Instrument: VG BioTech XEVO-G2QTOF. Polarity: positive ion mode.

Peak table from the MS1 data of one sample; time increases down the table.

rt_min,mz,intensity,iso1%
13.83,241.888,1.8e2,-
13.84,241.879,1.4e2,-
13.85,97.971,4.5e2,-
13.85,100.932,2.2e2,-
13.85,218.870,1.4e2,-
13.85,116.948,1.3e2,-
13.86,186.981,1.7e2,-
13.86,74.956,1.3e2,-
13.87,235.871,1.9e2,-
13.87,171.155,1.3e2,-
13.87,263.865,1.4e2,-
13.88,186.980,1.8e2,-
13.89,258.892,2.0e2,-
13.89,158.000,1.9e2,-
13.89,149.933,1.8e2,-
13.90,178.945,1.5e2,-
13.91,164.947,3.2e2,-
13.91,158.004,1.5e2,-
13.91,160.968,1.4e2,-
13.92,241.883,2.2e2,-
13.92,153.124,1.5e2,-
13.92,154.993,1.4e2,-
13.92,187.966,1.3e2,-
13.95,136.950,4.3e2,15
13.95,184.961,1.5e2,-
13.95,182.964,2.4e2,-
13.96,154.966,2.8e2,-
13.96,187.962,2.2e2,-
13.96,172.976,1.5e2,-
13.97,100.932,3.5e2,-
13.97,140.996,1.7e2,-
13.98,145.955,2.6e2,-
13.98,164.952,2.2e2,-
13.98,156.969,1.9e2,-
13.98,116.945,1.5e2,-
14.00,178.949,2.1e2,-
14.00,111.966,1.9e2,-
14.00,241.885,1.8e2,-
14.00,116.949,1.4e2,-
14.01,142.957,2.9e2,-
14.01,246.867,1.4e2,-
14.01,137.962,1.3e2,-
14.03,161.970,2.4e2,-
14.03,172.974,1.3e2,-
14.04,184.985,3.4e2,-
14.04,96.961,1.9e2,-
14.04,133.949,1.8e2,-
14.05,200.971,1.3e2,-
14.06,258.885,2.2e2,-
14.06,154.965,1.6e2,-
14.09,136.950,4.6e2,-
14.09,107.950,4.2e2,-
14.09,116.948,1.3e2,-
14.11,263.864,1.9e2,-
14.11,154.971,1.5e2,-
14.12,107.947,2.6e2,-
14.12,164.946,2.4e2,-
14.12,258.890,1.8e2,-
14.13,133.950,1.9e2,-
14.13,96.961,1.9e2,-
14.14,89.939,1.6e2,-
14.19,149.929,1.5e2,-
14.20,146.941,3.4e2,-
14.20,142.957,2.5e2,-
14.20,186.982,1.8e2,-
14.20,241.886,1.6e2,-
14.23,145.950,2.1e2,-
14.23,100.933,2.0e2,-
14.23,97.966,1.8e2,-
14.24,89.939,2.2e2,-
14.24,223.064,1.6e2,-
14.25,140.998,1.8e2,-
14.28,146.937,4.2e2,-
14.28,136.952,3.0e2,-
14.28,159.962,2.0e2,-
14.28,184.990,1.3e2,-
14.28,112.956,1.3e2,-
14.30,156.962,3.1e2,-
14.30,158.003,2.2e2,-
14.30,187.962,2.2e2,-
14.30,195.952,1.3e2,-
14.31,100.933,1.9e2,-
14.31,153.126,1.7e2,-
14.31,136.956,1.6e2,-
14.31,184.962,1.6e2,-
14.31,161.943,1.5e2,-
14.31,169.978,1.3e2,-
14.32,164.947,2.8e2,-
14.32,275.890,1.4e2,-
14.33,149.932,1.4e2,-
14.33,159.971,3.6e2,-
14.33,145.953,2.6e2,-
14.34,107.950,4.2e2,-
14.34,136.948,2.0e2,-
14.34,156.971,1.7e2,-
14.37,171.994,1.6e2,-
14.38,156.965,3.7e2,-
14.38,89.939,1.5e2,-
14.39,241.887,1.5e2,-
14.40,178.948,2.3e2,-
14.41,133.949,1.9e2,-
14.41,137.962,1.4e2,-
14.42,262.861,1.8e2,-
14.43,147.929,1.6e2,-
14.43,178.943,1.6e2,-
14.44,158.004,2.0e2,-
14.45,164.948,2.1e2,-
14.46,182.961,2.6e2,-
14.46,202.952,1.3e2,-
14.47,140.995,1.6e2,-
14.47,258.887,1.4e2,-
14.48,146.940,1.8e2,-
14.52,184.989,2.1e2,-
14.52,89.939,2.6e2,-
14.52,208.939,1.3e2,-
14.53,100.932,1.9e2,-
14.53,182.964,1.7e2,-
14.53,186.979,1.4e2,-
14.54,169.976,1.4e2,-
14.54,128.971,1.2e2,-
14.55,154.965,1.7e2,-
14.56,161.972,1.4e2,-
14.57,139.963,3.5e2,-
14.57,184.984,2.4e2,-
14.57,145.952,1.4e2,-
14.57,89.943,1.3e2,-
14.58,161.968,2.6e2,-
14.58,136.949,1.6e2,-
14.59,154.968,1.9e2,-
14.59,258.885,1.5e2,-
14.59,149.932,1.4e2,-
14.59,241.884,2.0e2,-
14.60,89.939,1.9e2,-
14.60,213.926,1.4e2,-
14.61,178.947,1.9e2,-
14.61,263.866,1.4e2,-
14.61,131.970,1.4e2,-
14.61,182.958,1.3e2,-
14.62,184.989,1.6e2,-
14.62,142.963,3.2e2,-
14.62,146.934,2.6e2,-
14.62,136.951,1.9e2,-
14.62,213.923,1.3e2,-
14.63,153.131,1.5e2,-
14.64,159.967,4.7e2,-
14.64,158.003,1.9e2,-
14.64,202.953,1.4e2,-
14.66,139.962,3.2e2,-
14.66,241.882,2.1e2,-
14.67,146.937,3.1e2,-
14.68,258.888,1.8e2,-
14.68,169.968,1.6e2,-
14.68,131.967,1.5e2,-
14.69,262.862,1.3e2,-
14.69,184.986,2.6e2,-
14.69,156.970,1.5e2,-
14.70,147.933,1.5e2,-
14.71,241.884,1.4e2,-
14.71,171.994,1.5e2,-
14.71,164.947,1.4e2,-
14.71,128.968,1.3e2,-
14.72,142.960,3.5e2,-
14.72,130.008,1.3e2,-
14.73,140.997,1.4e2,-
14.74,143.956,4.6e2,-
14.74,184.987,2.1e2,-
14.75,153.127,1.9e2,-
14.75,106.991,1.3e2,-
14.75,147.930,1.7e2,-
14.75,158.004,1.5e2,-
14.76,171.990,1.3e2,-
14.76,187.961,1.3e2,-
14.77,145.955,2.2e2,-
14.81,182.962,2.3e2,-
14.81,100.930,1.3e2,-
14.81,158.002,3.0e2,-
14.81,142.964,2.0e2,-
14.81,99.970,1.5e2,-
14.83,146.936,2.6e2,-
14.83,136.956,2.5e2,-
14.84,241.883,1.9e2,-
14.85,96.961,3.7e2,-
14.85,158.006,1.4e2,-
14.85,186.980,1.4e2,-
14.86,89.940,1.9e2,-
14.87,142.966,2.3e2,-
14.87,131.973,1.3e2,-
14.88,164.944,1.4e2,-
14.89,139.961,1.9e2,-
14.89,100.928,1.2e2,-
14.90,164.950,1.4e2,-
14.91,139.957,2.1e2,-
14.92,154.964,1.4e2,-
14.96,145.956,1.9e2,-
